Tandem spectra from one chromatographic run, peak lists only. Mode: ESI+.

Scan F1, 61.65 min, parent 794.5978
m/z = 184.030 521.566 523.503 549.535 614.676 653.582 670.738 735.568 777.641 794.606
I = 100.0 9.1 20.9 6.8 14.3 93.9 12.4 39.6 6.9 15.6

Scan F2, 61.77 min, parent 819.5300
m/z = 184.007 184.988 445.447 463.397 634.607 695.624 759.606 800.729 801.775 802.578
I = 100.0 21.1 29.7 68.7 20.9 8.3 8.0 10.1 12.3 11.5

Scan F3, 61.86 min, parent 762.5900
m/z = 183.992 185.002 186.001 577.524 621.601
I = 100.0 24.9 9.5 46.7 16.0

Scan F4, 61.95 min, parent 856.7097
m/z = 183.974 601.472 715.744 769.473 797.552
I = 100.0 4.3 16.3 4.8 5.5

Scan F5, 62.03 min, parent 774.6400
m/z = 184.013 184.882 385.262 390.263 589.560 633.563 731.610 756.591
I = 100.0 4.3 5.5 15.9 5.1 14.8 14.1 4.8

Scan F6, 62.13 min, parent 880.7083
m/z = 184.010 286.901 579.595 581.490 605.533 621.469 739.742 793.511 821.675 863.604
I = 100.0 9.6 13.8 10.0 22.1 24.8 26.6 13.3 27.4 10.3

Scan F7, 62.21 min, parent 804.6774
m/z = 184.056 420.344 533.508 605.584 619.599 663.770 745.534 746.564 786.586 787.615
I = 100.0 5.1 6.6 88.1 13.2 12.4 17.2 6.1 5.3 4.2

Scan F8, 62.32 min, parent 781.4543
m/z = 389.395 392.361 407.395 627.625 640.674 656.661 721.541 722.508 763.886 764.537
I = 45.4 18.7 100.0 15.8 19.6 22.3 21.4 31.5 30.0 27.1

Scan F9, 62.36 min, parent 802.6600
m/z = 183.984 603.569 617.601 661.600 743.379 759.610 784.582 802.670
I = 100.0 13.2 7.4 51.0 4.5 7.0 4.1 6.3

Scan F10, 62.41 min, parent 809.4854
m/z = 183.969 339.936 417.396 435.403 625.579 749.495 750.506 792.278
I = 27.6 11.4 45.1 100.0 6.2 32.8 21.2 24.7

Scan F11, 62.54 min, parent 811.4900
m/z = 183.987 417.397 419.401 435.401 436.410 437.413 630.600 751.523 752.521 794.427
I = 58.6 47.1 44.6 99.8 66.9 100.0 33.1 67.2 43.6 44.3

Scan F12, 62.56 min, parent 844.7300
m/z = 184.010 185.001 506.247 659.625 703.676 785.722 825.779 826.738
I = 100.0 13.3 5.2 28.8 40.2 4.7 6.6 32.4

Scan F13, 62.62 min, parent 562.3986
m/z = 279.330 280.302 459.443 475.027 506.691 527.375 534.657 544.472 545.424 553.719
I = 18.6 19.5 6.1 10.2 5.9 12.0 9.2 100.0 36.5 8.2

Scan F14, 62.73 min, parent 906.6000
m/z = 184.000 594.468 605.641 646.478 765.701 775.658 821.559 847.758 888.763 889.836
I = 100.0 17.3 33.0 44.1 12.7 10.6 37.6 30.2 36.5 23.3

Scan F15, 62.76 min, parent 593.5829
m/z = 155.124 281.238 297.254 309.262 319.277 337.304 575.558 584.889 585.489 593.579
I = 28.5 57.9 32.7 49.1 40.6 78.6 34.5 65.3 35.8 100.0

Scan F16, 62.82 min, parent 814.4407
m/z = 184.032 392.284 420.349 423.399 476.403 628.599 629.574 755.607 796.694 797.714
I = 65.7 27.4 11.7 13.1 55.7 8.3 100.0 10.7 22.1 8.4

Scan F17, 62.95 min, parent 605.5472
m/z = 135.029 247.189 265.195 266.191 267.195 321.216 341.257 531.510 587.464 605.555
I = 2.6 7.9 35.5 2.8 14.2 8.8 4.6 6.9 3.3 100.0

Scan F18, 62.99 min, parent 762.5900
m/z = 184.017 185.009 186.016 577.554 621.589
I = 100.0 25.7 9.5 45.6 6.2

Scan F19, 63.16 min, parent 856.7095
m/z = 183.961 694.763 715.716 769.618 770.569 797.532 838.780
I = 100.0 5.8 11.0 15.2 6.3 11.1 5.7

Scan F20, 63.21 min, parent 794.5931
m/z = 183.984 495.495 521.522 523.465 549.469 614.680 653.564 670.690 735.520 776.589
I = 100.0 8.5 10.7 28.1 11.6 7.9 84.8 6.2 41.0 6.1

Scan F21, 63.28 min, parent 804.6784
m/z = 184.002 420.341 533.455 605.548 619.592 663.651 745.509 746.538 786.549 787.584
I = 100.0 6.8 6.3 80.4 11.2 8.3 15.2 4.9 5.7 4.8

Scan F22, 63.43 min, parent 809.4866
m/z = 183.984 339.935 417.374 435.405 625.481 684.655 749.488 750.503 791.855 792.477
I = 25.5 11.1 46.9 100.0 6.0 6.7 40.6 25.0 7.6 16.6

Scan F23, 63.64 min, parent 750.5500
m/z = 359.262 361.246 364.228 365.229 387.260 390.253 392.274 609.510 707.512 732.545
I = 8.7 17.8 100.0 9.2 44.3 73.6 31.2 13.9 7.0 32.7

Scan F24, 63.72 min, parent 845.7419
m/z = 183.985 184.863 660.600 827.742
I = 100.0 5.4 11.5 18.5

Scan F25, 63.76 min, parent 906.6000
m/z = 184.007 579.621 605.648 607.664 631.697 646.571 770.623 847.749 889.037 889.847
I = 53.0 39.3 36.9 43.1 100.0 17.8 12.5 38.4 12.8 41.5

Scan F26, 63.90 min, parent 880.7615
m/z = 184.005 579.476 581.476 605.567 607.658 621.473 863.731
I = 6.1 56.2 14.2 100.0 4.1 4.9 19.3

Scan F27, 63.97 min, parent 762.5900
m/z = 184.004 184.980 186.011 577.522 621.549
I = 100.0 23.8 10.7 53.7 5.6

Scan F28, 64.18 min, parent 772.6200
m/z = 183.989 631.524 729.461 730.466 754.532 755.589
I = 100.0 21.4 14.7 4.3 5.1 4.3

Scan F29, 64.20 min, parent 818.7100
m/z = 184.023 185.000 519.454 521.475 547.505 549.510 633.594 759.542 800.673 801.720
I = 100.0 12.2 9.6 10.7 73.6 11.5 73.5 13.5 13.4 23.4

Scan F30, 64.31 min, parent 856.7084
m/z = 184.008 537.558 547.429 715.680 769.499 770.510 797.547 838.670 839.691
I = 100.0 8.9 4.9 7.0 13.2 8.1 12.5 10.1 14.4

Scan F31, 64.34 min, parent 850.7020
m/z = 549.504 551.498 577.530 579.527 651.525 709.739 791.651 815.753 832.497 833.705
I = 16.4 70.7 100.0 25.0 58.5 29.6 23.2 19.4 17.8 47.0

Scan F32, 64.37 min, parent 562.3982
m/z = 181.113 227.183 256.306 279.224 306.327 502.433 526.644 544.497 545.309 554.082
I = 7.4 8.2 13.6 7.6 8.2 9.9 13.9 100.0 29.2 6.8

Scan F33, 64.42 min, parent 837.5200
m/z = 183.996 339.951 445.431 463.448 652.539 777.574 778.625 819.854 820.533
I = 6.7 12.0 52.1 100.0 36.2 6.1 25.6 4.7 11.1

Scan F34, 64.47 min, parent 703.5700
m/z = 184.046 364.243 365.242 685.584
I = 100.0 12.5 11.1 20.1

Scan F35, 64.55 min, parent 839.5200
m/z = 445.458 446.464 447.482 463.488 464.481 465.484 654.591 779.662 780.658 822.550
I = 49.6 45.5 51.0 98.2 91.8 100.0 51.9 20.7 34.8 29.7

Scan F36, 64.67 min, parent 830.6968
m/z = 184.011 549.559 645.651 668.752 689.655 705.599 771.515 812.901 813.804
I = 100.0 8.7 4.3 14.3 72.8 5.0 10.9 4.6 10.3

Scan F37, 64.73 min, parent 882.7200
m/z = 183.996 283.027 535.516 536.510 537.569 622.472 623.481 795.531 864.641 865.691
I = 67.9 23.3 24.8 34.5 39.7 63.6 52.9 20.2 21.5 100.0

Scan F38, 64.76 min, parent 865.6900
m/z = 196.990 198.091 669.675 769.660 783.711 806.652 833.681 834.721 847.684 848.629
I = 89.4 36.1 28.0 25.4 39.4 100.0 71.9 31.8 51.1 22.3

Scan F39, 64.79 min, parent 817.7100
m/z = 184.019 184.980 550.437 632.600 676.742 703.491 758.530 759.534 799.644 800.646
I = 100.0 5.4 4.2 18.8 4.5 4.3 6.2 7.4 15.6 5.3

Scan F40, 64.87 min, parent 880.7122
m/z = 184.063 197.100 287.126 535.560 579.597 607.620 621.484 793.517 821.742 863.667
I = 28.0 17.1 13.7 100.0 19.5 33.9 50.8 19.0 34.3 92.0

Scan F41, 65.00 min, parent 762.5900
m/z = 184.004 185.016 186.003 378.253 577.529 621.532
I = 100.0 27.7 9.7 4.6 54.4 4.8

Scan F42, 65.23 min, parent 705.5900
m/z = 184.006 579.376 687.596
I = 100.0 13.1 10.1

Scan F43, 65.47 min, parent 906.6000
m/z = 184.070 561.538 607.642 646.619 770.517 782.778 821.542 847.633 889.493 906.607
I = 19.8 15.7 27.2 36.2 19.9 14.7 15.3 100.0 25.8 81.9

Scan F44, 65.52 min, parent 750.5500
m/z = 359.288 361.252 364.240 365.269 387.276 390.247 392.297 609.613 707.508 732.563
I = 7.4 18.3 100.0 7.6 44.8 77.0 29.1 14.6 4.8 35.5

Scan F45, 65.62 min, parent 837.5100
m/z = 183.992 445.447 463.441 565.486 566.535 651.593 652.549 777.606 778.611 820.548
I = 12.4 26.4 54.2 7.6 8.0 9.8 100.0 12.3 58.8 9.6

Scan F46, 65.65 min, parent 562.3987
m/z = 238.228 255.226 263.092 264.184 279.322 280.303 475.489 526.408 544.500 545.482
I = 12.2 16.4 12.6 13.7 14.2 12.4 10.8 12.9 100.0 36.8

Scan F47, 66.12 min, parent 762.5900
m/z = 184.005 184.997 186.015 577.535
I = 100.0 25.6 9.3 47.8

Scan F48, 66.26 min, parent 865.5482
m/z = 339.977 473.467 491.494 848.569
I = 11.2 54.2 100.0 11.6

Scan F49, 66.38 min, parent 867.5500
m/z = 339.954 473.484 474.491 475.467 491.482 492.501 493.497 782.578 808.743 850.520
I = 10.9 46.7 31.6 62.2 87.7 51.6 100.0 22.6 12.9 24.1

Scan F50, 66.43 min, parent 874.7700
m/z = 573.524 574.508 575.517 576.515 577.533 601.539 602.531 603.545 839.760 857.765
I = 13.9 42.4 67.2 31.5 42.7 24.1 40.3 58.3 12.6 100.0

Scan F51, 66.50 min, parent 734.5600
m/z = 183.984 463.273 701.573 717.582
I = 100.0 8.4 16.4 11.3

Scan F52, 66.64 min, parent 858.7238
m/z = 183.999 282.965 537.496 577.537 585.451 599.502 601.590 603.602 799.656 841.725
I = 100.0 32.6 45.7 19.3 12.5 21.8 9.9 9.7 9.7 56.4

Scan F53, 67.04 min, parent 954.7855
m/z = 609.511 625.525 626.555 650.576 671.598 672.519 673.568 697.547 937.772 954.778
I = 23.5 10.5 17.2 2.6 10.9 25.8 5.8 25.2 19.2 100.0

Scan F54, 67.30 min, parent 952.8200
m/z = 603.559 604.545 605.565 651.542 652.554 653.562 917.797 935.802
I = 7.7 20.3 21.2 7.7 27.1 35.5 5.2 100.0

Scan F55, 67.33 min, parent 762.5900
m/z = 184.002 184.988 186.039 577.519
I = 100.0 23.9 9.2 41.0

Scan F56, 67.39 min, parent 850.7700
m/z = 549.526 550.530 551.499 576.534 577.544 578.550 579.546 604.562 605.559 833.772
I = 37.5 100.0 94.2 16.9 37.9 22.2 22.4 35.2 39.5 29.5

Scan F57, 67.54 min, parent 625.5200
m/z = 239.167 269.169 295.192 313.244 339.260 341.274 351.226 369.275 385.268 607.513
I = 6.5 8.9 18.4 47.1 100.0 25.0 6.8 46.0 8.7 8.1

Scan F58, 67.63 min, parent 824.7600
m/z = 523.519 524.506 525.498 549.525 550.525 551.515 577.550 578.555 579.530 807.760
I = 32.0 90.3 82.5 28.3 88.2 100.0 21.0 81.7 94.6 24.7

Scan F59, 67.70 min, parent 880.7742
m/z = 535.501 597.485 598.519 599.508 609.548 623.527 625.541 626.541 863.778 880.775
I = 61.4 32.2 35.9 9.7 8.4 18.6 13.3 15.6 32.9 100.0

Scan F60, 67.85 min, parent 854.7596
m/z = 509.503 571.502 572.488 597.512 598.509 599.513 600.520 609.545 837.769 854.765
I = 100.0 40.9 25.2 66.0 20.4 33.8 19.1 15.1 37.7 92.9

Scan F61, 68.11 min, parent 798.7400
m/z = 496.435 497.433 523.490 524.503 525.498 551.524 552.514 553.513
I = 5.0 4.7 26.0 90.3 100.0 13.0 52.1 68.1

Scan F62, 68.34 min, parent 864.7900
m/z = 563.534 564.544 565.545 577.563 578.565 579.543 590.565 591.563 605.578 847.800
I = 32.0 96.1 100.0 24.2 67.5 69.7 53.4 70.5 18.5 49.3

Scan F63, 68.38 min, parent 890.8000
m/z = 577.509 589.542 590.545 591.542 603.561 604.548 605.553 617.541 619.561 873.801
I = 10.4 25.2 86.8 100.0 15.8 41.6 51.5 9.3 10.6 52.8

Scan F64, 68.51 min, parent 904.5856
m/z = 577.521 603.541 604.563 605.558 631.568 887.840
I = 7.5 38.7 50.2 100.0 7.4 31.7

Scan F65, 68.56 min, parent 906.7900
m/z = 574.550 605.633 606.626 607.590 622.621 623.537 625.551 649.536 650.536 889.861
I = 14.6 27.1 33.2 21.5 12.6 22.5 15.1 100.0 54.4 22.5

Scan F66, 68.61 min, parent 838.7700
m/z = 538.516 539.510 551.517 552.524 553.515 563.521 564.513 565.518 579.538 653.567
I = 38.2 36.2 31.8 38.6 41.0 23.7 82.6 100.0 34.0 24.7

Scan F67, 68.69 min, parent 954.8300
m/z = 605.567 606.541 607.583 627.506 652.566 653.558 654.578 655.567 681.674 937.824
I = 6.6 14.6 14.1 5.2 9.4 14.6 11.9 14.9 6.5 100.0

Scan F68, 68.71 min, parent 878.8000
m/z = 550.508 551.508 577.552 578.542 579.524 580.200 603.564 604.563 605.559 861.812
I = 4.6 4.2 32.9 91.0 100.0 4.9 9.1 36.5 51.8 28.3

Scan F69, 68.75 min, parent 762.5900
m/z = 184.005 184.974 185.967 378.301 577.516
I = 100.0 25.8 11.8 4.1 36.8

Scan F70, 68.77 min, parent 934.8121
m/z = 283.095 589.574 649.648 650.670 651.639 652.669 674.639 675.726 917.920 934.825
I = 7.7 37.1 11.2 8.6 11.1 16.9 16.0 16.3 55.6 100.0

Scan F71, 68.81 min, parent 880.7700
m/z = 577.530 579.540 580.551 581.546 599.521 606.587 607.565 623.525 625.541 863.779
I = 12.4 16.7 18.6 11.9 100.0 9.6 7.7 51.0 47.0 9.4

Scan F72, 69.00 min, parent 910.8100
m/z = 282.964 580.530 626.512 627.533 628.577 649.524 650.542 651.620 654.577 892.751
I = 18.1 20.0 31.4 20.0 27.8 15.2 100.0 14.3 16.5 18.3

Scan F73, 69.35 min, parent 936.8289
m/z = 282.954 589.587 591.617 637.595 651.594 652.664 676.632 677.652 918.849 919.827
I = 16.3 19.8 12.0 13.1 10.9 21.8 29.8 23.3 12.4 100.0

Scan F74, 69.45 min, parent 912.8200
m/z = 282.964 585.618 627.521 628.576 630.670 631.572 652.618 656.679 894.799 895.914
I = 29.7 14.8 51.2 100.0 25.4 38.2 99.6 15.0 84.8 69.8

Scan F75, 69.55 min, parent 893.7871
m/z = 313.215 563.567 592.560 593.562 594.565 611.539 637.577 651.555 653.563 875.817
I = 13.4 100.0 6.3 10.2 9.1 46.1 7.8 24.0 15.6 8.6

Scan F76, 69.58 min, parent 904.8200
m/z = 580.538 581.627 602.528 603.538 604.557 605.562 630.677 631.582 869.808 887.800
I = 18.0 16.2 34.6 61.7 60.2 83.3 25.2 31.3 18.4 100.0

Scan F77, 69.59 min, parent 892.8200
m/z = 578.532 579.539 591.549 592.547 593.547 604.554 605.545 618.565 619.559 875.818
I = 43.6 50.4 40.8 91.9 100.0 24.7 32.2 33.2 40.7 45.2

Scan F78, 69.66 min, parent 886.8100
m/z = 282.976 537.552 538.550 539.539 612.545 613.640 626.542 627.569 868.906 869.831
I = 9.7 9.8 22.0 19.5 10.6 11.7 7.4 8.6 10.8 100.0

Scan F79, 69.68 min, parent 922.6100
m/z = 530.568 547.515 548.577 577.519 626.568 639.581 640.525 649.580 905.294 905.911
I = 48.1 14.5 55.5 100.0 15.6 14.8 40.5 14.2 23.6 49.9

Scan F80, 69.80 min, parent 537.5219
m/z = 155.123 169.177 225.172 263.299 281.177 282.193 297.250 504.126 520.046 521.140
I = 16.9 13.7 26.7 18.8 73.3 14.1 15.8 21.8 100.0 28.1

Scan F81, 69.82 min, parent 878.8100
m/z = 576.523 577.547 578.535 579.555 580.554 581.554 604.575 605.570 607.572 861.819
I = 22.4 62.0 73.4 100.0 19.1 22.2 42.8 72.4 11.0 26.7

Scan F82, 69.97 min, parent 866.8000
m/z = 564.525 565.521 566.509 567.522 578.526 579.537 592.544 593.550 849.784 866.788
I = 33.2 54.6 63.9 65.6 52.2 73.2 82.0 100.0 23.7 21.8

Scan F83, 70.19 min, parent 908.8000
m/z = 605.733 606.719 607.599 608.639 609.591 625.531 627.571 649.549 891.852 908.807
I = 36.6 69.5 96.2 100.0 76.3 43.0 68.8 54.6 58.4 58.1

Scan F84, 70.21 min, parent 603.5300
m/z = 135.072 149.061 163.134 247.187 265.202 321.256 339.244 529.516 547.478 603.537
I = 5.8 4.6 4.0 16.9 82.4 17.6 16.7 15.3 3.7 100.0

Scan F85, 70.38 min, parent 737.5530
m/z = 184.133 263.249 455.339 583.530 601.658 663.498 677.711 695.737 719.763 720.616
I = 68.7 100.0 21.1 29.8 34.0 52.4 19.8 29.3 58.7 60.2

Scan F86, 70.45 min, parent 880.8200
m/z = 552.553 577.599 578.581 579.568 580.581 581.594 605.603 606.611 607.577 863.838
I = 14.4 22.7 75.8 100.0 56.7 60.7 20.3 78.6 96.5 18.6

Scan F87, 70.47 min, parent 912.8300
m/z = 282.943 627.654 628.623 629.625 630.638 651.673 652.587 894.935 895.943 912.826
I = 10.9 16.6 17.0 16.7 18.4 6.5 32.5 8.6 22.0 100.0

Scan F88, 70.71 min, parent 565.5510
m/z = 169.120 225.280 239.192 253.138 281.222 297.197 309.334 325.320 547.564 548.371
I = 50.0 32.8 69.8 77.4 100.0 29.8 88.1 28.1 36.6 35.1

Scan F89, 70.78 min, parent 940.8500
m/z = 591.687 592.705 593.688 613.657 655.655 656.644 658.884 659.669 922.919 923.898
I = 14.0 20.9 11.2 14.9 15.2 29.4 11.1 15.1 31.7 100.0

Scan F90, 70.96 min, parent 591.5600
m/z = 183.176 253.187 265.272 291.259 307.215 308.215 309.211 323.251 573.536 574.441
I = 26.9 60.2 73.8 49.1 44.6 61.0 100.0 28.3 28.0 75.7

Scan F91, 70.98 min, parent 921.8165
m/z = 313.228 591.593 611.566 621.612 637.494 639.625 651.571 653.604 903.891 904.894
I = 14.9 100.0 5.0 4.6 4.1 41.9 23.0 14.0 9.0 4.7

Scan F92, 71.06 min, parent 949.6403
m/z = 339.718 557.629 575.543 577.660 603.616 604.590 665.684 667.738 932.105 932.735
I = 16.4 80.5 100.0 11.8 16.6 18.5 12.8 23.7 18.8 29.1

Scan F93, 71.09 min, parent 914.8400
m/z = 283.034 566.502 629.691 630.574 631.811 632.646 654.719 659.510 896.944 897.935
I = 27.1 20.8 25.3 31.8 20.8 14.9 23.7 16.0 53.7 100.0

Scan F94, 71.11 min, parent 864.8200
m/z = 551.590 563.513 564.527 565.541 577.537 579.521 590.642 591.547 593.717 847.755
I = 18.1 47.4 20.9 100.0 75.6 21.5 12.8 89.1 10.8 38.2

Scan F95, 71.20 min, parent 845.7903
m/z = 321.243 563.577 577.543 589.577 591.618 603.546 827.736
I = 6.8 80.8 21.6 100.0 7.8 6.0 5.0

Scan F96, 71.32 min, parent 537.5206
m/z = 127.120 141.049 155.079 169.114 225.170 239.148 263.277 281.216 297.257 519.953
I = 15.3 21.3 25.7 21.8 46.0 20.2 28.2 100.0 24.7 55.4

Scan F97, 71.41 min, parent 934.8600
m/z = 578.552 579.543 606.585 607.586 632.614 633.622 634.630 635.613 661.617 917.882
I = 43.6 40.5 69.3 63.8 43.8 73.5 81.4 100.0 47.2 77.1

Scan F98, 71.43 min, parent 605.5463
m/z = 247.178 249.218 265.195 266.199 267.200 293.239 321.243 341.256 531.570 605.553
I = 9.2 3.7 41.7 5.2 14.2 6.6 9.0 5.5 8.0 100.0

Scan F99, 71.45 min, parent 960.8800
m/z = 604.580 605.551 632.609 633.610 659.627 660.623 661.640 687.651 689.670 943.910
I = 39.4 39.9 22.3 22.7 35.8 88.0 100.0 26.6 20.7 91.4

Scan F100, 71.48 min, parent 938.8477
m/z = 600.521 626.544 627.527 628.548 653.663 654.570 655.600 656.580 682.604 938.840
I = 6.1 4.3 4.7 9.5 5.2 12.0 9.3 17.7 6.6 100.0

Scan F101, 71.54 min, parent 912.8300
m/z = 283.042 627.660 628.662 630.650 651.684 652.655 653.768 655.665 656.693 895.946
I = 29.3 19.1 41.6 26.8 19.7 100.0 9.9 19.5 29.5 25.5

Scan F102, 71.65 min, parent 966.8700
m/z = 619.732 620.712 621.743 635.743 636.662 682.965 693.740 881.522 948.919 949.885
I = 14.3 30.0 35.5 8.7 10.0 12.2 8.6 9.3 12.1 100.0

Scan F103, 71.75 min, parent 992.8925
m/z = 625.393 645.678 663.648 691.771 693.637 709.703 908.758 957.941 975.388 975.998
I = 5.4 46.2 6.6 6.9 10.5 6.3 5.0 6.5 30.2 100.0

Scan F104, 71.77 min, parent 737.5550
m/z = 184.123 186.028 263.305 601.594 613.581 625.609 663.557 664.520 719.611 720.789
I = 17.4 18.2 100.0 26.1 20.6 18.2 71.1 17.7 35.9 15.9

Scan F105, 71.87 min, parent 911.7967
m/z = 282.969 599.544 601.560 605.675 607.671 627.560 629.593 651.579 655.615
I = 5.6 16.9 13.8 10.2 4.9 100.0 36.5 18.0 28.1

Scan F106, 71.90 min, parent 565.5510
m/z = 127.093 155.177 169.114 183.198 239.287 253.281 281.259 291.319 297.249 309.284
I = 19.9 29.0 37.3 27.5 28.2 59.0 52.2 37.1 19.8 100.0

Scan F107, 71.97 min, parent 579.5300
m/z = 123.139 137.157 239.220 249.288 265.320 266.286 267.244 323.377 561.489 571.046
I = 14.6 12.5 100.0 12.9 8.0 16.3 61.1 11.7 11.2 30.9

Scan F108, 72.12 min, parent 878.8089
m/z = 551.532 577.551 578.538 579.567 604.581 605.584 607.672 861.892
I = 8.4 98.2 15.6 100.0 7.2 93.5 4.1 13.3

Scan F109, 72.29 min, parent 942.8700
m/z = 351.213 593.679 615.704 645.667 658.708 659.655 669.937 687.690 924.792 925.959
I = 5.1 16.1 6.3 7.2 10.8 23.5 4.8 6.3 16.4 100.0

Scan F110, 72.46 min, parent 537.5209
m/z = 155.101 225.235 239.232 263.306 281.244 282.042 297.265 504.173 519.983 521.184
I = 14.1 26.4 14.0 13.5 73.2 16.3 13.2 34.1 100.0 37.3

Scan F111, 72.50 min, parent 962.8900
m/z = 577.541 578.547 579.547 606.586 661.645 662.660 663.633 688.662 689.674 945.902
I = 32.2 88.2 74.1 26.0 42.3 81.5 100.0 60.8 85.8 72.9

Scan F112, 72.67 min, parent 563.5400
m/z = 135.065 149.108 225.163 263.319 265.288 281.249 289.293 307.296 545.456 563.544
I = 13.6 14.2 12.8 11.0 10.4 21.2 41.9 100.0 12.1 27.9

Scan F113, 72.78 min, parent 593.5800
m/z = 169.133 183.171 211.178 253.302 281.229 291.294 309.290 337.414 575.645 585.176
I = 24.2 28.5 25.2 25.8 20.2 23.1 71.2 24.9 21.2 100.0

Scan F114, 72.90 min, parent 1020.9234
m/z = 637.516 651.631 663.723 673.750 674.657 719.729 721.716 935.668 1003.147 1004.009
I = 4.5 6.2 25.0 50.6 11.3 7.5 12.9 7.6 10.8 100.0

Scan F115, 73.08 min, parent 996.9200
m/z = 647.686 648.768 649.630 669.764 697.828 911.842 937.760 962.016 978.790 979.849
I = 12.3 15.7 11.4 8.3 10.1 10.2 6.5 9.6 22.9 100.0

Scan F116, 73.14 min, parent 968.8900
m/z = 593.723 622.792 623.800 640.181 647.747 684.585 883.819 884.729 950.891 952.001
I = 7.9 36.8 36.7 10.8 13.5 8.7 21.1 8.0 15.4 100.0

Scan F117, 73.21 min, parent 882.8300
m/z = 552.541 553.552 579.557 580.562 581.563 607.606 608.599 609.607
I = 7.1 6.9 24.4 93.8 100.0 6.6 29.6 38.4

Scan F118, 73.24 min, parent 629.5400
m/z = 203.135 267.303 271.237 289.212 341.280 342.276 343.301 345.258 612.509
I = 4.4 6.9 9.8 5.2 100.0 44.7 25.8 26.5 4.9

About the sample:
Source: Homo sapiens
MS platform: LTQ Orbitrap Velos
Preparation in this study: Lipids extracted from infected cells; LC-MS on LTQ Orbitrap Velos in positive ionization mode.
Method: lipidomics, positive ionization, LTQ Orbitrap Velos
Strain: 2B4
Dose: MOI 5
Treatment: mock infection
Material: cells
Time: 36 h post-infection
Dataset: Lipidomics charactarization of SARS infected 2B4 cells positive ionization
